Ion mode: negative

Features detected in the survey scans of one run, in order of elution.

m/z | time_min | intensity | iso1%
372.121 | 6.07 | 1.1e1 | -
134.989 | 6.07 | 1.0e1 | -
616.025 | 6.07 | 6.1e0 | -
448.066 | 6.09 | 1.7e1 | -
218.867 | 6.09 | 8.6e0 | -
127.875 | 6.10 | 1.0e1 | -
114.938 | 6.10 | 4.1e0 | -
115.922 | 6.12 | 2.3e1 | -
146.937 | 6.12 | 1.3e1 | -
183.016 | 6.13 | 1.4e1 | -
145.931 | 6.13 | 1.3e1 | -
117.927 | 6.13 | 6.1e0 | -
429.178 | 6.14 | 2.8e1 | -
519.312 | 6.15 | 2.7e1 | -
112.990 | 6.15 | 8.1e0 | -
469.777 | 6.15 | 5.1e0 | -
694.238 | 6.15 | 5.1e0 | -
134.899 | 6.16 | 7.8e0 | -
478.113 | 6.17 | 1.8e1 | -
690.081 | 6.17 | 1.4e1 | 56
491.164 | 6.18 | 2.5e1 | -
162.983 | 6.18 | 1.4e1 | -
125.896 | 6.18 | 5.1e0 | -
888.172 | 6.19 | 3.3e1 | -
821.326 | 6.19 | 2.7e1 | 41
592.175 | 6.20 | 3.7e1 | -
389.124 | 6.20 | 3.0e1 | -
907.204 | 6.20 | 1.3e1 | -
178.979 | 6.20 | 1.1e1 | -
587.258 | 6.21 | 3.0e0 | -
118.997 | 6.22 | 1.0e1 | -
103.918 | 6.22 | 1.7e1 | -
206.975 | 6.24 | 1.5e1 | -
889.205 | 6.24 | 8.1e0 | -
792.255 | 6.24 | 7.1e0 | -
663.254 | 6.25 | 5.1e0 | -
136.913 | 6.25 | 3.7e0 | -
146.941 | 6.26 | 1.6e1 | -
223.061 | 6.27 | 8.1e0 | -
144.921 | 6.27 | 8.6e0 | -
183.015 | 6.28 | 1.8e1 | -
477.107 | 6.28 | 1.1e1 | -
521.331 | 6.29 | 1.5e1 | -
112.988 | 6.29 | 9.1e0 | -
520.327 | 6.30 | 1.4e1 | -
134.985 | 6.30 | 1.1e1 | -
125.874 | 6.31 | 1.7e1 | -
127.874 | 6.31 | 1.5e1 | -
114.937 | 6.32 | 1.0e1 | -
100.933 | 6.33 | 1.4e1 | -
641.114 | 6.34 | 2.3e1 | -
122.895 | 6.34 | 7.1e0 | -
179.108 | 6.35 | 2.9e1 | -
643.125 | 6.35 | 4.9e0 | -
201.111 | 6.35 | 4.1e0 | -
640.105 | 6.36 | 3.3e1 | -
206.978 | 6.36 | 1.4e1 | -
145.929 | 6.36 | 1.2e1 | -
593.161 | 6.36 | 8.1e0 | -
393.026 | 6.36 | 6.1e0 | -
203.050 | 6.36 | 6.1e0 | -
206.972 | 6.37 | 1.5e1 | -
162.984 | 6.37 | 1.1e1 | -
134.893 | 6.38 | 9.1e0 | -
180.106 | 6.38 | 4.1e0 | -
160.842 | 6.39 | 6.1e0 | -
143.994 | 6.39 | 3.0e0 | -
144.920 | 6.40 | 1.2e1 | -
134.988 | 6.41 | 1.3e1 | -
174.879 | 6.41 | 1.1e1 | -
641.130 | 6.42 | 1.7e1 | -
179.105 | 6.43 | 1.6e1 | -
561.331 | 6.44 | 1.4e1 | -
172.867 | 6.44 | 7.1e0 | -
133.011 | 6.45 | 9.3e0 | -
178.981 | 6.46 | 1.1e1 | -
136.905 | 6.47 | 5.3e0 | -
768.111 | 6.48 | 2.5e1 | -
127.871 | 6.48 | 1.1e1 | -
114.943 | 6.48 | 1.1e1 | -
101.932 | 6.48 | 9.3e0 | -
617.245 | 6.49 | 7.1e0 | -
476.119 | 6.51 | 9.2e0 | -
493.111 | 6.51 | 6.1e0 | -
122.894 | 6.52 | 7.1e0 | -
101.939 | 6.52 | 6.8e0 | -
190.922 | 6.52 | 5.1e0 | -
144.917 | 6.53 | 1.1e1 | -
545.311 | 6.53 | 9.1e0 | -
791.242 | 6.53 | 8.5e0 | -
100.933 | 6.54 | 1.6e1 | -
162.985 | 6.54 | 1.1e1 | -
146.939 | 6.55 | 1.9e1 | -
471.187 | 6.55 | 1.6e1 | -
112.982 | 6.55 | 5.1e0 | -
102.949 | 6.55 | 2.6e1 | -
118.988 | 6.55 | 6.1e0 | -
167.876 | 6.55 | 4.1e0 | -
605.348 | 6.56 | 1.3e1 | -
603.335 | 6.57 | 3.0e1 | -
